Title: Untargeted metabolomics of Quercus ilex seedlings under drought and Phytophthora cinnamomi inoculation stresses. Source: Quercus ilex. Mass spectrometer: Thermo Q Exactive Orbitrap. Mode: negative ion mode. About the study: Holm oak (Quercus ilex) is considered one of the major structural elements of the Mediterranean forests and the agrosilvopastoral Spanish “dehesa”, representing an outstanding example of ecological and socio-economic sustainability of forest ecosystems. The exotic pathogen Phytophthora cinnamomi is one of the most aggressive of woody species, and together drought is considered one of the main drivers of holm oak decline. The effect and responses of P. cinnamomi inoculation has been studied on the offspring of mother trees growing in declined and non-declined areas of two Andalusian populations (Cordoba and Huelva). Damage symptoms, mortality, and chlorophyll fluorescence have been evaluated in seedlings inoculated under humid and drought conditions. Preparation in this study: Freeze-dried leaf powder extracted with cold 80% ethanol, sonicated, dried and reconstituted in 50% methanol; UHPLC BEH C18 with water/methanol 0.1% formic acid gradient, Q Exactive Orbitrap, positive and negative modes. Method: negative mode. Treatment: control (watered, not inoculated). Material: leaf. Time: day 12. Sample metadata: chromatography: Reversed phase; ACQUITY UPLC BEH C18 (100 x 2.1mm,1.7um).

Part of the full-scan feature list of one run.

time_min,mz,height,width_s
2.77,341.0514,9.7e5,4
2.79,78.9590,4.2e6,3
2.80,100.9335,2.7e6,4
2.80,96.9601,1.6e6,4
2.81,78.9590,4.1e6,2
2.82,477.1248,1.0e6,4
2.83,113.9887,6.2e6,2
2.85,153.0192,6.9e6,10
2.85,299.0406,1.4e6,4
2.86,112.9816,2.2e6,12
2.86,773.0915,7.7e5,3
2.87,865.1983,4.2e6,3
2.87,532.0490,2.9e6,3
2.88,96.9600,1.3e6,2
2.89,131.0348,1.2e6,8
2.90,538.0556,1.4e6,3
2.90,576.0531,2.0e6,3
2.90,680.1013,1.1e6,3
2.91,78.9590,3.7e6,2
2.91,100.9335,2.9e6,3
2.91,181.0506,1.1e6,8
2.91,423.0021,1.6e6,5
2.92,303.0508,6.9e6,5
2.92,341.0429,4.0e6,4
2.92,425.0256,7.7e5,4
2.92,419.0594,8.0e6,4
2.92,373.0538,3.8e6,4
2.92,611.1402,3.5e6,3
2.92,449.9889,8.8e5,4
2.92,563.1610,8.2e5,3
2.93,368.0617,7.9e5,4
2.93,779.2457,1.1e6,3
2.94,435.1143,1.9e6,3
2.94,542.0335,1.2e6,3
2.94,435.0931,8.5e5,4
2.95,113.9887,6.4e6,1
2.95,78.9590,3.6e6,2
2.95,100.9335,3.2e6,4
2.96,377.1086,2.2e6,3
2.96,411.1060,7.7e5,2
2.97,473.1066,3.3e6,3
2.97,401.1086,1.7e6,3
2.97,489.1226,1.3e6,3
2.97,375.1294,7.7e5,3
2.98,385.1350,2.9e6,3
2.98,473.0361,9.0e5,3
2.98,113.9887,6.3e6,5
2.98,78.9590,3.6e6,3
2.98,112.9819,2.0e6,6
2.98,112.9897,1.9e6,29
3.00,691.1066,3.5e6,7
3.00,173.0817,2.8e6,7
3.00,100.9335,2.6e6,3
3.00,390.1038,1.3e6,3
3.00,661.1173,9.0e5,6
3.01,483.0779,3.5e6,3
3.01,393.0803,2.1e6,4
3.01,591.1144,1.8e6,7
3.01,581.0547,9.1e5,3
3.01,782.0602,1.3e6,2
3.02,680.1012,7.8e5,5
3.03,377.0852,1.5e6,4
3.04,279.1084,8.9e6,4
3.05,536.0699,7.1e6,3
3.05,309.1189,6.4e6,7
3.05,112.9817,2.2e6,7
3.06,113.9887,6.4e6,4
3.06,315.0720,4.3e6,7
3.06,96.9600,1.4e6,11
3.06,413.0490,7.8e5,7
3.07,773.0916,1.3e6,2
3.07,331.0668,1.5e6,4
3.09,100.9335,2.5e6,4
3.09,323.0406,8.6e5,4
3.09,423.0335,4.3e6,3
3.09,439.0491,2.1e6,3
3.10,261.0072,3.5e6,4
3.10,197.0454,9.0e5,4
3.11,78.9590,4.0e6,8
3.11,100.9335,2.2e6,4
3.13,503.1175,2.3e6,3
3.13,405.1399,1.1e6,4
3.14,117.0555,8.4e5,6
3.14,746.0939,2.7e6,3
3.15,96.9601,1.3e6,2
3.17,147.0662,6.5e6,5
3.17,475.5352,1.0e6,4
3.17,633.0731,6.4e6,3
3.17,316.0327,3.6e6,3
3.17,731.0499,8.1e5,3
3.18,527.0645,3.6e6,3
3.18,591.1565,2.7e6,3
3.19,701.0709,1.1e6,3
3.21,735.0536,2.2e6,3
3.21,697.0560,1.7e6,3
3.21,685.0573,1.2e6,3
3.22,113.9887,6.0e6,4
3.23,112.9819,2.0e6,13
3.23,100.9335,2.0e6,3
3.23,112.9895,1.6e6,7
3.23,96.9600,1.5e6,1
3.23,830.0969,1.3e6,4
3.25,198.0771,4.7e6,4
3.25,296.0538,8.9e5,5
3.25,100.9335,2.3e6,4
3.25,550.0309,1.6e6,3
3.26,78.9590,4.5e6,4
3.26,680.1012,7.9e5,4
3.27,156.0665,3.4e6,10
3.27,782.0602,1.3e6,3
3.27,609.1248,7.8e5,5
3.28,153.0556,8.6e6,6
3.28,309.1189,3.5e6,8
3.31,610.0597,4.3e6,3
3.31,78.9590,4.1e6,2
3.31,112.9889,1.5e6,32
3.32,100.9335,2.3e6,2
3.32,221.9466,8.1e5,51
3.33,439.0488,8.9e5,4
3.33,318.0980,1.1e6,4
3.34,78.9590,3.8e6,6
3.34,100.9335,2.1e6,2
3.37,611.0674,2.6e6,3
3.37,393.0497,2.3e6,3
3.37,100.9335,2.1e6,8
3.37,882.1966,8.3e5,4
3.37,174.9559,1.8e6,81
3.37,364.1247,9.8e5,12
3.38,309.0250,1.0e6,7
3.39,830.0972,2.1e6,5
3.40,323.1345,4.6e6,4
3.40,881.0456,1.4e6,3
3.41,487.1094,4.0e6,3
3.41,783.5698,9.0e5,2
3.41,483.0780,7.9e6,3
3.41,581.0549,1.6e6,3
3.42,218.1032,2.4e6,6
3.43,113.9887,6.1e6,3
3.44,514.0384,9.4e5,2
3.44,389.0724,8.9e5,3
3.45,335.1346,1.2e6,3
3.45,117.0556,7.2e6,4
3.45,113.9887,6.3e6,3
3.45,469.0047,6.1e6,4
3.45,497.1301,3.3e6,2
3.45,748.1097,2.6e6,2
3.45,576.1270,2.0e6,3
3.45,96.9600,1.2e6,18
3.45,549.1019,9.5e5,3
3.46,112.9816,2.0e6,16
3.46,360.1298,9.0e5,9
3.46,299.0770,8.3e5,5
3.47,198.0407,1.0e6,5
3.47,475.5352,3.6e6,4
3.47,536.0699,1.5e6,2
3.48,449.1299,2.4e6,3
3.48,533.0699,9.6e5,3
3.49,751.1514,7.6e6,3
3.49,849.1285,7.9e5,3
3.49,610.0596,1.7e6,3
3.50,285.0251,1.1e6,3
3.50,327.0508,4.5e6,3
3.50,561.0650,3.2e6,3
3.50,279.1083,3.2e6,5
3.50,509.0932,1.7e6,3
3.50,531.0752,9.5e5,3
3.51,316.0327,4.8e6,2
3.51,451.1244,3.0e6,2
3.51,731.0501,8.0e5,3
3.52,686.0648,1.3e6,4
3.52,834.1101,1.0e6,3
3.53,613.0531,7.0e6,3
3.53,601.0545,3.5e6,3
3.53,659.0595,9.4e5,2
3.53,662.0416,1.9e6,3
3.53,405.0823,1.8e6,5
3.53,651.5211,1.6e6,3
3.53,647.0476,8.4e5,3
3.54,113.9887,6.1e6,4
3.54,617.0683,1.0e6,3
3.55,881.1931,2.4e6,3
3.56,467.1193,2.0e6,2
3.56,204.0300,2.8e6,4
3.56,620.0728,1.2e6,3
3.57,754.0915,1.4e6,3
3.58,211.0611,1.3e6,4
3.58,584.1246,1.2e6,6
3.58,475.0335,6.7e6,3
3.58,951.0742,3.1e6,3
3.59,353.0875,7.2e6,4
3.59,593.1297,4.6e6,4
3.60,419.0982,1.5e6,6
3.60,419.1194,1.4e6,5
3.60,315.0720,9.3e5,4
3.60,366.0826,1.9e6,5
3.60,345.1187,1.1e6,4
3.61,377.0851,9.1e5,4
3.61,315.1084,8.8e5,4
3.62,609.1252,8.7e5,2
3.62,664.0702,3.2e6,2
3.63,145.0504,1.2e6,3
3.63,785.0841,1.1e6,2
3.63,465.1040,1.1e6,4
3.63,113.9887,5.5e6,4
3.63,359.0981,1.0e6,4
3.64,575.1191,2.3e6,10
3.64,599.1163,2.1e6,5
3.65,865.1981,5.7e6,4
3.65,708.0781,1.9e6,3
3.65,183.0297,3.9e6,3
3.65,514.0383,3.7e6,2
3.65,746.0940,3.5e6,7
3.65,78.9589,2.3e6,3
3.65,100.9335,1.9e6,6
3.65,509.0930,1.8e6,4
3.65,561.0650,1.3e6,4
3.65,203.0560,1.2e6,3
3.65,591.1143,9.8e5,7
3.66,463.0882,2.8e6,4
3.66,686.0643,1.6e6,2
3.66,433.0773,4.6e6,4
3.66,479.0829,3.7e6,4
3.66,745.1402,2.0e6,2
3.66,327.0507,1.9e6,4
3.66,483.0778,1.7e6,4
3.66,531.0543,1.6e6,4
3.66,437.1086,1.2e6,3
3.67,620.0724,1.5e6,3
3.67,652.1329,1.2e6,3
3.67,611.0676,8.5e5,2
3.67,78.9590,2.4e6,2
3.68,323.1343,1.1e6,3
3.68,281.0301,1.1e6,3
3.70,419.1192,3.4e6,4
3.70,112.9816,1.9e6,6
3.70,203.0825,1.8e6,3
3.70,343.1030,1.0e6,3
3.70,429.1036,1.0e6,3
3.71,169.0141,2.7e6,4
3.71,181.0505,2.5e6,3
3.72,100.9335,1.8e6,2
3.72,645.1223,3.2e6,9
3.72,691.1280,3.0e6,4
3.72,613.1116,2.3e6,4
3.72,329.0876,1.6e6,3
3.72,132.9233,1.0e6,12
3.72,695.0705,1.0e6,9
3.72,892.1408,9.1e5,3
3.72,721.1374,8.6e5,2
3.73,576.1262,2.8e6,5
3.73,707.1609,1.0e6,4
3.73,255.0509,9.5e5,4
3.74,451.1244,2.8e6,4
3.75,664.0706,3.2e6,3
3.75,113.9887,5.4e6,8
3.76,963.1753,9.6e5,2
3.77,751.1515,2.0e6,4
3.77,299.0771,1.0e6,3
3.77,158.0821,9.4e5,3
3.77,587.0572,8.1e5,3
3.77,624.0754,1.7e6,3
3.77,475.0336,1.7e6,4
3.77,739.1877,1.4e6,5
3.77,652.0581,1.4e6,4
3.78,421.0445,1.7e6,4
3.78,614.0608,1.5e6,3
3.79,359.0982,1.3e6,3
3.79,311.1346,7.9e5,3
3.80,720.1589,2.4e6,5
3.80,183.0661,1.8e6,3
3.80,217.1080,9.3e5,3
3.81,371.0981,2.0e6,3
3.82,721.1393,2.3e6,3
3.82,747.6022,7.7e5,4
3.83,183.0297,2.5e6,3
3.83,620.0727,8.6e5,6
3.85,633.0731,4.9e6,4
3.85,316.0327,1.9e6,4
3.85,725.1723,1.8e6,7
3.85,611.0675,1.0e6,4
3.85,401.1087,8.3e5,3
3.85,389.0878,1.6e6,4
3.85,313.0563,1.5e6,4
3.85,373.1137,8.6e5,3
3.86,161.0818,5.6e6,3
3.86,357.0824,1.4e6,4
3.87,309.1189,5.8e6,3
3.87,613.0534,3.2e6,3
3.87,723.1563,1.1e6,4
3.87,865.1983,6.8e6,4
3.87,601.0546,1.3e6,4
3.87,435.1293,1.2e6,4
3.88,651.0508,3.2e6,4
3.88,481.1350,2.3e6,4
3.88,591.1142,4.9e6,4
3.88,241.0716,1.4e6,3
3.88,222.0770,8.5e5,3
3.89,361.1138,9.5e5,3
3.89,78.9590,2.7e6,16
3.90,576.1271,3.1e6,4
3.90,389.1087,1.6e6,3
3.90,189.0768,1.4e6,3
3.90,343.1031,1.0e6,4
3.90,407.0651,4.5e6,4
3.90,746.0940,3.4e6,4
3.90,419.0982,2.1e6,5
3.90,210.0407,2.1e6,3
3.90,451.2184,1.4e6,3
3.91,483.0780,2.1e6,5
3.91,508.1006,1.8e6,3
3.91,1017.2097,9.3e5,4
3.91,164.9569,3.4e6,11
3.91,174.9559,1.8e6,12
3.91,194.9464,1.5e6,12
3.91,403.1242,1.1e6,3
3.91,764.1045,1.0e6,4
3.91,395.1920,8.3e5,4
3.92,300.1086,4.7e6,3
3.92,612.0752,3.8e6,4
3.92,100.9335,2.0e6,12
3.92,346.1140,1.3e6,3
3.92,176.9358,8.0e5,11
3.93,453.0673,1.2e6,3
3.93,277.0715,9.6e5,3
3.93,113.9887,5.3e6,2
3.93,359.0981,1.4e6,3
3.93,425.0467,8.3e5,3
3.94,109.0290,2.1e6,2
3.94,295.0455,1.9e6,3
3.94,455.0359,1.5e6,6
3.94,757.1137,1.3e6,2
3.94,433.9936,9.2e5,3
3.94,110.9756,3.1e6,2
3.94,409.0300,2.0e6,6
3.95,117.9285,1.9e6,2
3.95,144.9233,1.6e6,6
3.95,408.0092,1.4e6,4
3.95,388.9964,1.3e6,5
3.95,421.0230,1.3e6,4
3.95,647.1380,1.1e6,4
3.95,587.1365,1.1e6,3
3.95,689.1507,9.8e5,4
3.95,419.0295,9.2e5,5
3.95,91.0036,5.1e6,4
3.95,635.0888,2.6e6,3
3.95,677.1263,1.8e6,4
3.96,100.9335,4.9e6,4
3.96,125.0241,3.8e6,7
3.96,133.0140,1.9e6,5
3.96,593.1301,1.6e6,4
3.96,121.0290,1.2e6,2
3.96,727.1932,1.0e6,4
3.96,150.0319,8.8e5,4
3.96,352.0668,8.9e6,3
3.96,109.0291,3.5e6,3
3.96,112.9879,3.5e6,2
3.96,633.0724,2.7e6,4
3.96,112.9892,2.3e6,11
3.96,323.0327,1.9e6,4
3.96,130.9439,1.7e6,5
3.96,115.9205,1.6e6,5
3.96,481.1342,1.3e6,4
3.96,615.1279,1.1e6,3
3.96,291.4164,1.0e6,3
3.96,159.0449,9.3e5,3
3.96,341.0873,9.2e5,4
3.96,289.7594,7.9e5,4
3.97,245.0815,6.5e6,4
3.97,869.2293,5.2e6,3
3.97,407.0071,5.2e6,4
3.97,123.0447,2.2e6,4
3.97,286.7563,1.7e6,2
3.97,632.0618,1.5e6,4
3.97,203.0712,1.3e6,4
3.97,290.0884,1.3e6,3
3.97,288.3902,1.2e6,3
3.97,144.7899,1.2e6,3
3.97,221.0816,1.0e6,3
3.97,179.0348,9.5e5,5
3.97,152.0432,8.2e5,8
3.97,72.2693,4.3e6,4
3.97,125.0241,3.5e6,6
3.97,385.0326,3.0e6,4
3.97,165.0190,1.8e6,4
3.97,132.9233,1.7e6,5
3.97,138.0275,1.5e6,3
3.97,891.1326,1.3e6,5
3.97,114.9339,1.1e6,5
3.97,205.0502,9.9e5,3
3.97,867.2122,9.6e5,3
3.97,381.1758,9.0e5,3
3.97,311.0528,8.3e5,5
3.98,465.1037,5.9e6,3
3.98,149.0240,1.3e6,5
3.99,463.0879,3.5e6,3
3.99,288.0591,3.1e6,5
3.99,891.6352,1.1e6,4
3.99,301.1035,8.3e5,3
3.99,151.0399,7.1e6,17
3.99,110.9756,3.4e6,3
